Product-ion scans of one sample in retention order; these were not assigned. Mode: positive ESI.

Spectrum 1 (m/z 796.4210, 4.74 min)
(796.422 100%) (794.914 18%) (794.435 24%) (786.870 10%) (714.383 12%) (713.878 12%) (701.875 11%) (700.365 23%) (699.887 11%) (664.381 14%) (657.335 16%) (572.304 11%) (489.274 12%) (459.209 24%) (346.122 10%) (229.156 11%) (227.170 14%) (136.073 16%)

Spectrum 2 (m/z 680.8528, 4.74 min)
(567.308 17%) (558.276 14%) (516.230 35%) (505.277 37%) (504.282 100%) (498.219 12%) (426.211 14%) (403.146 15%) (339.201 44%) (279.171 39%) (229.154 12%) (226.117 36%) (201.089 17%) (166.084 17%) (137.080 11%) (136.076 17%) (130.068 11%) (86.098 13%)

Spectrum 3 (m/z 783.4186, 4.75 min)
(783.410 100%) (781.907 33%) (781.425 43%) (747.352 23%) (739.857 26%) (643.878 23%) (636.325 27%) (626.344 24%) (625.317 59%) (624.817 41%) (499.247 24%) (258.105 30%) (253.119 31%) (235.103 31%) (229.095 27%) (159.086 34%) (136.074 26%) (120.081 28%)

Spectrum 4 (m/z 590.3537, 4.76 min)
(509.267 39%) (444.272 14%) (442.263 79%) (441.270 29%) (440.285 20%) (343.206 14%) (342.201 82%) (341.216 52%) (325.186 39%) (280.165 26%) (231.168 20%) (230.120 13%) (229.117 100%) (228.134 25%) (212.101 48%) (201.121 54%) (200.141 19%) (102.056 14%)

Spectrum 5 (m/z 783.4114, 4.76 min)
(783.407 100%) (781.826 28%) (740.373 25%) (739.866 41%) (668.859 22%) (646.831 28%) (624.827 67%) (563.245 24%) (484.800 18%) (372.140 19%) (347.152 44%) (276.118 31%) (258.108 19%) (235.104 30%) (229.154 41%) (219.094 26%) (187.069 45%) (86.097 22%)

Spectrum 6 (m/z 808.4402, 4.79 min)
(808.439 30%) (806.199 7%) (721.613 6%) (694.363 7%) (676.365 7%) (671.345 10%) (665.687 6%) (644.335 16%) (632.325 7%) (629.390 6%) (600.298 6%) (427.221 7%) (341.258 6%) (328.224 7%) (243.169 9%) (230.158 9%) (229.153 100%) (216.139 7%)

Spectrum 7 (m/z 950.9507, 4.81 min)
(950.953 100%) (948.465 14%) (947.438 11%) (946.785 5%) (942.015 8%) (932.814 6%) (898.930 7%) (862.401 12%) (846.710 6%) (820.382 5%) (817.645 6%) (792.904 5%) (780.829 5%) (696.859 5%) (647.339 6%) (434.180 6%) (363.155 13%) (258.110 7%)

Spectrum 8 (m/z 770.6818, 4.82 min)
(743.943 16%) (698.394 34%) (673.392 32%) (665.366 28%) (665.036 48%) (636.808 16%) (632.347 18%) (609.837 22%) (499.247 48%) (477.263 19%) (456.225 17%) (418.717 22%) (418.207 19%) (417.716 100%) (400.207 18%) (183.145 16%) (136.075 93%) (110.071 17%)

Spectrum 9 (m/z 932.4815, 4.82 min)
(932.478 100%) (928.952 26%) (928.173 11%) (927.925 11%) (920.459 13%) (879.328 11%) (873.239 13%) (803.461 14%) (785.920 11%) (765.383 14%) (748.207 12%) (612.322 13%) (516.290 18%) (502.194 12%) (474.723 15%) (458.246 13%) (147.076 11%) (136.076 17%)

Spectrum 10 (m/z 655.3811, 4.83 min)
(622.352 45%) (572.322 30%) (571.327 69%) (509.275 26%) (473.258 23%) (472.257 72%) (458.241 38%) (444.261 22%) (443.261 18%) (442.265 92%) (440.288 23%) (360.175 18%) (359.172 100%) (325.181 22%) (246.091 50%) (229.151 27%) (212.102 62%) (86.097 17%)

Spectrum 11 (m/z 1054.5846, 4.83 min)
(1054.583 100%) (1036.573 6%) (924.489 16%) (923.491 35%) (895.496 7%) (762.425 6%) (761.427 20%) (760.421 40%) (636.385 5%) (632.384 13%) (631.382 25%) (537.290 6%) (519.301 14%) (518.296 32%) (490.307 8%) (419.227 16%) (355.231 10%) (204.089 6%)

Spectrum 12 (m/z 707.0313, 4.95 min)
(705.352 13%) (688.076 11%) (613.338 11%) (491.274 11%) (453.221 11%) (416.254 15%) (407.213 12%) (387.724 11%) (385.712 12%) (345.162 15%) (261.143 13%) (253.113 11%) (250.119 15%) (246.088 26%) (230.144 11%) (229.250 10%) (229.152 100%) (104.051 12%)

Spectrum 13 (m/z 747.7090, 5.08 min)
(747.706 100%) (744.086 9%) (742.352 9%) (742.039 18%) (741.358 9%) (703.370 12%) (605.549 10%) (480.186 9%) (463.180 9%) (462.183 15%) (436.180 12%) (435.175 16%) (333.123 34%) (247.084 10%) (246.091 53%) (207.115 13%) (184.077 19%) (104.054 21%)

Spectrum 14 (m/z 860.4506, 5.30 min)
(860.457 47%) (852.446 53%) (851.936 96%) (851.447 53%) (778.903 47%) (778.412 57%) (777.909 44%) (670.869 30%) (614.329 39%) (605.326 25%) (495.260 35%) (494.257 89%) (476.251 36%) (381.175 100%) (363.163 40%) (267.134 40%) (228.132 25%) (216.098 31%)

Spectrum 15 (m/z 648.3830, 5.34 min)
(646.630 12%) (632.046 10%) (628.327 13%) (598.362 14%) (557.312 11%) (485.267 17%) (470.254 18%) (342.242 17%) (315.165 16%) (243.133 23%) (242.148 14%) (230.155 10%) (229.154 100%) (202.086 28%) (160.121 10%) (159.092 12%) (136.064 10%) (120.085 13%)

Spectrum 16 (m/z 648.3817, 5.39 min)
(598.366 10%) (570.354 6%) (527.286 6%) (485.267 10%) (470.258 7%) (467.258 5%) (442.267 7%) (429.251 5%) (428.252 8%) (383.225 5%) (357.176 5%) (315.166 6%) (312.191 6%) (287.170 8%) (230.156 9%) (229.154 100%) (217.137 5%) (86.096 5%)

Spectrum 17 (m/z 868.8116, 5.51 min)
(866.436 21%) (866.113 23%) (813.791 29%) (804.416 27%) (775.446 18%) (704.393 25%) (703.369 17%) (508.783 17%) (504.231 49%) (487.223 22%) (428.232 26%) (374.200 22%) (373.190 100%) (345.195 79%) (260.104 76%) (203.082 36%) (175.089 44%) (166.085 17%)

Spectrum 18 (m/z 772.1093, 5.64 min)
(770.600 32%) (769.609 13%) (730.239 14%) (727.806 13%) (723.560 12%) (693.882 11%) (637.841 18%) (637.343 15%) (603.870 11%) (515.754 13%) (515.261 13%) (500.223 14%) (458.730 11%) (251.108 11%) (246.145 29%) (220.146 10%) (184.073 100%) (132.106 11%)

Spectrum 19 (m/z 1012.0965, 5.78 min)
(1012.097 100%) (1009.505 27%) (1008.988 19%) (962.541 16%) (961.483 17%) (953.535 20%) (939.496 17%) (896.513 16%) (884.816 16%) (818.292 20%) (797.407 16%) (795.910 14%) (458.270 30%) (457.264 49%) (414.165 14%) (341.152 25%) (302.131 15%) (285.145 18%)

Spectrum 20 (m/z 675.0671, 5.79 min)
(621.057 11%) (600.065 12%) (457.261 14%) (364.223 12%) (340.709 10%) (340.187 31%) (335.079 15%) (327.705 12%) (325.167 11%) (295.186 10%) (215.099 10%) (185.078 11%) (184.073 100%) (175.148 10%) (171.112 10%) (158.100 10%) (156.079 10%) (129.104 11%)

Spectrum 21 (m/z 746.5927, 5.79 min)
(746.586 5%) (606.561 12%) (605.551 20%) (603.537 6%) (506.301 4%) (479.241 3%) (456.754 3%) (421.272 4%) (414.270 3%) (247.243 4%) (216.096 5%) (200.143 4%) (199.184 4%) (185.074 3%) (185.042 3%) (184.072 100%) (129.105 6%) (86.096 4%)

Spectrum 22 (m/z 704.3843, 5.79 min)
(704.375 14%) (702.751 4%) (702.532 6%) (663.675 4%) (646.327 5%) (618.544 6%) (462.294 6%) (386.234 5%) (385.185 5%) (377.188 4%) (339.287 13%) (337.278 11%) (229.147 4%) (198.128 4%) (186.076 6%) (185.077 12%) (184.074 100%) (181.085 4%)

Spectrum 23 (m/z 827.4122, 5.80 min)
(825.856 26%) (825.365 12%) (752.848 15%) (752.329 22%) (716.834 19%) (716.635 11%) (665.393 12%) (495.017 13%) (466.300 16%) (453.231 11%) (399.188 11%) (319.167 17%) (300.193 11%) (253.117 100%) (201.120 14%) (184.071 34%) (136.076 39%) (121.082 12%)

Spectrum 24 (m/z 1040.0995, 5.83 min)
(1040.097 25%) (1038.114 7%) (1037.052 7%) (1034.537 10%) (1031.596 7%) (1031.068 7%) (962.547 7%) (872.466 7%) (836.522 10%) (832.389 9%) (783.450 21%) (642.363 7%) (632.785 7%) (599.289 7%) (342.237 11%) (274.136 8%) (230.160 16%) (229.156 100%)

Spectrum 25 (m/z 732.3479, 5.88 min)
(661.325 22%) (660.319 26%) (659.316 100%) (604.766 31%) (512.245 50%) (475.226 25%) (425.216 29%) (392.295 22%) (340.288 19%) (339.292 45%) (269.110 45%) (254.148 18%) (205.100 30%) (185.074 17%) (184.073 94%) (160.079 18%) (136.074 26%) (104.052 32%)

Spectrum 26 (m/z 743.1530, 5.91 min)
(743.149 12%) (740.885 8%) (723.379 8%) (673.200 7%) (605.550 41%) (604.538 7%) (603.533 35%) (601.524 7%) (599.537 11%) (339.290 8%) (337.174 7%) (299.173 7%) (295.119 7%) (268.229 7%) (253.107 7%) (184.074 100%) (171.120 11%) (86.097 11%)

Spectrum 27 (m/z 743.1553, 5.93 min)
(740.808 10%) (691.410 5%) (606.539 10%) (605.550 19%) (604.536 5%) (603.543 15%) (601.517 14%) (504.957 5%) (412.208 5%) (340.311 6%) (283.125 5%) (213.143 5%) (185.077 8%) (184.075 100%) (182.083 5%) (173.131 5%) (157.093 5%) (84.042 5%)

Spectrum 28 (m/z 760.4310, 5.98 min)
(758.600 16%) (749.904 11%) (702.027 9%) (575.510 14%) (520.510 19%) (420.330 10%) (383.166 10%) (367.139 11%) (366.146 29%) (339.293 13%) (292.103 20%) (274.092 34%) (204.086 24%) (191.109 9%) (184.153 9%) (184.072 100%) (168.065 9%) (86.097 13%)

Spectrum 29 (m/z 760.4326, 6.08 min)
(758.586 16%) (728.902 10%) (674.625 8%) (577.522 11%) (520.505 12%) (440.207 9%) (438.191 10%) (437.198 29%) (415.214 13%) (366.140 25%) (344.279 33%) (339.292 13%) (292.102 11%) (277.175 9%) (274.091 32%) (185.077 11%) (184.073 100%) (138.050 11%)

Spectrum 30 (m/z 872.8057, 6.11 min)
(872.804 11%) (833.779 7%) (789.793 6%) (463.345 7%) (462.341 100%) (462.250 11%) (457.199 18%) (455.161 16%) (454.171 13%) (453.168 15%) (444.335 8%) (437.191 20%) (344.198 6%) (343.196 24%) (306.147 9%) (264.273 7%) (215.137 6%) (187.143 6%)

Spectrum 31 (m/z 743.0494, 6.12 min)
(741.164 7%) (606.557 10%) (605.544 17%) (604.528 5%) (603.533 19%) (601.535 5%) (601.509 4%) (497.258 4%) (453.163 8%) (438.189 15%) (437.195 38%) (415.203 5%) (403.190 4%) (339.295 3%) (329.162 7%) (219.106 4%) (185.076 4%) (184.074 100%)

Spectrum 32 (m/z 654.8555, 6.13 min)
(632.344 13%) (609.797 10%) (583.809 11%) (575.331 21%) (569.303 16%) (454.276 10%) (438.199 25%) (437.193 100%) (434.189 9%) (344.202 17%) (343.183 13%) (276.134 11%) (274.084 11%) (215.136 24%) (187.146 45%) (138.052 16%) (129.104 13%) (120.081 61%)

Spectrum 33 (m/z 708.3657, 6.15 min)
(537.366 5%) (536.643 5%) (438.294 5%) (438.193 20%) (437.191 100%) (385.720 4%) (329.194 4%) (296.269 6%) (295.150 9%) (223.017 6%) (186.077 5%) (185.074 7%) (184.072 46%) (169.089 4%) (166.094 4%) (136.081 6%) (135.082 5%) (86.098 4%)

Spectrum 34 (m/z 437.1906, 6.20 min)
(437.192 100%) (341.212 7%) (340.915 6%) (312.971 8%) (304.124 6%) (303.121 18%) (296.331 10%) (293.075 7%) (277.939 9%) (243.177 7%) (239.081 6%) (235.132 7%) (233.152 8%) (209.150 6%) (205.962 9%) (129.102 9%) (120.090 6%) (110.075 9%)

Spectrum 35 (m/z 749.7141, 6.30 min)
(749.706 12%) (747.614 22%) (746.602 41%) (611.539 9%) (607.543 6%) (606.553 17%) (605.546 53%) (518.290 6%) (419.229 10%) (387.287 9%) (361.275 15%) (348.192 14%) (277.155 31%) (250.164 7%) (249.159 47%) (185.081 8%) (184.073 100%) (136.076 20%)

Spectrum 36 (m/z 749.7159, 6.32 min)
(747.614 17%) (746.602 33%) (611.528 7%) (607.558 5%) (606.561 20%) (605.547 42%) (437.192 5%) (392.284 9%) (390.281 6%) (389.306 4%) (387.289 10%) (362.275 8%) (361.272 29%) (348.189 5%) (339.287 6%) (277.155 8%) (249.159 13%) (184.073 100%)

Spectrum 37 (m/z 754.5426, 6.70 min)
(754.542 100%) (613.555 5%) (495.349 9%) (467.359 11%) (437.192 4%) (392.287 6%) (383.269 3%) (382.267 30%) (373.276 4%) (363.291 5%) (362.276 5%) (361.269 13%) (339.289 6%) (337.269 4%) (282.280 7%) (268.227 7%) (260.198 8%) (184.072 20%)

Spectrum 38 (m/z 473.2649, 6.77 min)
(450.200 4%) (437.182 5%) (434.269 5%) (433.232 100%) (415.225 11%) (379.212 4%) (333.987 4%) (313.271 11%) (303.191 4%) (237.225 4%) (234.909 4%) (195.005 4%) (181.124 3%) (176.993 6%) (172.036 5%) (123.085 4%) (120.011 4%) (84.082 5%)

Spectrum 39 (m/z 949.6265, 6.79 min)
(606.599 2%) (605.608 3%) (604.605 4%) (586.586 3%) (519.330 3%) (518.321 18%) (498.346 6%) (497.342 22%) (496.339 100%) (478.328 3%) (184.071 6%) (104.106 4%)

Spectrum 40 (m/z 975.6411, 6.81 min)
(956.738 3%) (955.719 4%) (954.730 5%) (632.621 3%) (631.621 14%) (630.616 27%) (613.608 4%) (612.609 4%) (518.323 4%) (498.345 6%) (497.342 28%) (496.406 2%) (496.338 100%) (478.328 3%) (282.277 3%) (265.273 3%) (264.268 10%) (184.072 5%)

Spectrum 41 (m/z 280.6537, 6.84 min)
(246.985 37%) (240.101 28%) (228.973 13%) (216.978 23%) (210.968 17%) (192.958 16%) (190.964 36%) (184.071 100%) (181.023 26%) (172.952 47%) (154.941 20%) (136.933 34%) (125.000 57%) (118.925 14%) (111.082 16%) (104.109 25%) (87.101 13%) (86.097 20%)

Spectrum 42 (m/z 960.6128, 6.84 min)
(957.607 7%) (683.481 6%) (618.614 5%) (616.597 10%) (545.338 26%) (544.331 65%) (523.357 8%) (522.348 13%) (485.268 12%) (481.312 14%) (480.306 28%) (462.298 7%) (340.291 21%) (339.289 100%) (239.117 6%) (227.105 5%) (184.072 21%) (104.107 10%)

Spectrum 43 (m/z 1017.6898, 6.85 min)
(1017.690 43%) (770.605 5%) (627.517 5%) (625.467 5%) (545.340 22%) (544.335 29%) (523.357 30%) (522.351 69%) (497.342 20%) (496.336 100%) (494.362 7%) (485.274 10%) (478.325 5%) (339.293 10%) (258.148 5%) (185.074 12%) (184.073 55%) (104.104 7%)

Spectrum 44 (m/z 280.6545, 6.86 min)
(246.989 29%) (240.096 76%) (228.977 34%) (217.159 14%) (216.975 39%) (198.964 23%) (192.955 20%) (190.962 50%) (184.073 100%) (181.023 18%) (172.983 15%) (167.020 22%) (162.945 20%) (136.926 17%) (130.027 14%) (125.000 59%) (104.105 25%) (86.095 22%)

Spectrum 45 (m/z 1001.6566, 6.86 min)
(741.881 2%) (658.656 2%) (545.341 8%) (544.340 19%) (524.370 2%) (523.358 29%) (522.354 100%) (504.345 3%) (485.268 2%) (481.303 3%) (480.312 9%) (366.141 2%) (339.285 13%) (274.096 3%) (185.074 4%) (184.073 42%)

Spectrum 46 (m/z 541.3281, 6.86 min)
(541.331 14%) (522.350 6%) (486.268 7%) (485.263 100%) (476.232 5%) (475.214 13%) (457.210 4%) (372.187 3%) (361.277 3%) (342.650 4%) (340.291 6%) (339.287 35%) (266.076 5%) (184.073 14%) (146.980 41%) (135.116 4%) (102.057 4%) (86.097 4%)

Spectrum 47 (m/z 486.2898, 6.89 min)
(360.910 5%) (343.305 7%) (314.276 38%) (313.271 100%) (258.252 5%) (257.244 7%) (247.049 5%) (239.237 12%) (223.126 5%) (221.230 5%) (181.082 4%) (161.957 5%) (155.010 30%) (137.130 9%) (131.103 5%) (123.119 5%) (109.100 13%) (98.982 19%)

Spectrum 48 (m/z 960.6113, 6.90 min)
(482.358 15%) (482.312 6%) (481.311 25%) (480.306 100%) (463.300 5%) (462.296 21%) (419.254 3%) (340.292 7%) (339.288 31%) (308.292 3%)

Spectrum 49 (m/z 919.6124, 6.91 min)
(523.357 6%) (483.362 7%) (482.356 28%) (482.312 10%) (481.310 27%) (480.310 100%) (463.292 8%) (462.300 22%) (441.312 20%) (440.311 73%) (423.298 6%) (422.297 17%) (419.235 6%) (397.271 23%) (340.292 10%) (340.253 5%) (339.289 52%) (308.297 6%)

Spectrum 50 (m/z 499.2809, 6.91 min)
(497.344 6%) (496.344 10%) (494.228 3%) (476.211 9%) (475.212 30%) (460.243 7%) (459.248 100%) (457.202 10%) (441.237 21%) (361.270 9%) (339.287 12%) (338.147 3%) (313.271 7%) (302.303 4%) (185.074 4%) (184.074 38%) (164.007 4%) (104.107 15%)

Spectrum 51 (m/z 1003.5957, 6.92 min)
(544.332 3%) (524.358 3%) (524.284 4%) (523.358 31%) (522.354 100%) (505.339 4%) (504.340 9%) (502.283 3%) (483.368 5%) (482.358 32%) (481.306 10%) (480.307 26%) (463.289 3%) (462.293 9%) (340.293 4%) (339.292 8%) (184.074 14%) (104.107 4%)

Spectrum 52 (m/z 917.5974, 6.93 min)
(544.333 5%) (522.351 3%) (484.358 3%) (483.364 15%) (482.358 93%) (481.310 23%) (480.306 100%) (463.302 8%) (462.295 19%) (439.299 8%) (438.296 50%) (420.289 4%) (419.248 4%) (340.291 12%) (339.287 44%) (284.296 3%) (184.071 4%) (104.107 2%)

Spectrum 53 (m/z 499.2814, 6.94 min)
(496.338 20%) (482.364 11%) (478.280 11%) (476.224 13%) (475.209 14%) (469.217 12%) (459.247 100%) (457.226 17%) (451.211 19%) (445.265 11%) (433.203 12%) (420.232 12%) (361.271 19%) (357.653 17%) (269.226 11%) (266.282 21%) (184.071 58%) (104.106 39%)

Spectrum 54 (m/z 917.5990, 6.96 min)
(656.566 7%) (545.342 5%) (544.337 21%) (522.352 9%) (483.361 26%) (482.358 100%) (481.340 12%) (481.310 22%) (480.340 57%) (480.310 58%) (462.296 13%) (440.305 6%) (439.302 10%) (438.297 27%) (340.289 4%) (339.287 28%) (184.077 3%) (104.108 11%)

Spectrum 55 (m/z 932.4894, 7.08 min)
(928.928 13%) (889.991 14%) (792.453 11%) (655.588 12%) (605.223 11%) (531.352 12%) (530.364 31%) (522.362 13%) (508.371 37%) (469.307 11%) (468.309 13%) (467.338 15%) (466.320 40%) (465.318 49%) (464.311 100%) (366.136 13%) (219.146 11%) (213.159 18%)

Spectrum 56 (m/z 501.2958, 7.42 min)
(478.222 2%) (477.231 3%) (462.281 3%) (461.262 100%) (443.250 14%) (361.273 5%) (341.303 13%)

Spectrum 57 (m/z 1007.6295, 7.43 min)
(764.559 2%) (658.232 2%) (530.318 3%) (526.378 7%) (526.290 6%) (525.373 28%) (524.369 100%) (506.358 4%) (483.326 12%) (482.322 36%) (464.311 7%) (342.307 8%) (341.305 17%) (184.074 6%) (104.108 2%)

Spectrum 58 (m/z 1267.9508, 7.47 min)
(1267.947 62%) (1116.121 9%) (1066.531 10%) (788.615 17%) (782.580 11%) (754.544 11%) (747.602 10%) (746.582 26%) (745.587 21%) (744.582 38%) (605.550 16%) (547.352 13%) (546.358 34%) (526.372 11%) (525.367 43%) (524.371 100%) (482.320 11%) (184.077 16%)

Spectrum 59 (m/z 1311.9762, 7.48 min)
(1311.989 20%) (1309.969 16%) (1308.449 4%) (786.599 5%) (760.586 6%) (631.657 4%) (605.554 9%) (546.353 7%) (525.480 4%) (525.373 29%) (524.374 100%) (524.292 4%) (508.297 5%) (368.170 5%) (367.137 9%) (366.135 8%) (366.067 4%) (138.050 4%)

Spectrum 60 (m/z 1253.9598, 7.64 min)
(1253.974 27%) (791.632 6%) (791.559 14%) (790.553 23%) (789.620 30%) (788.613 84%) (787.607 29%) (786.604 51%) (785.585 9%) (784.599 12%) (745.588 8%) (744.586 6%) (606.551 16%) (605.551 31%) (510.390 33%) (467.330 22%) (466.326 100%) (184.073 22%)

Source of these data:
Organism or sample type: Homo sapiens
Acquired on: maXis
This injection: clinical group: cystic fibrosis; material: sputum; extract: ethyl acetate and methanol; method: Bruker maXis Impact II, C18 reversed-phase LC-MS/MS
Title: Longitudinal CF Sputum Samples
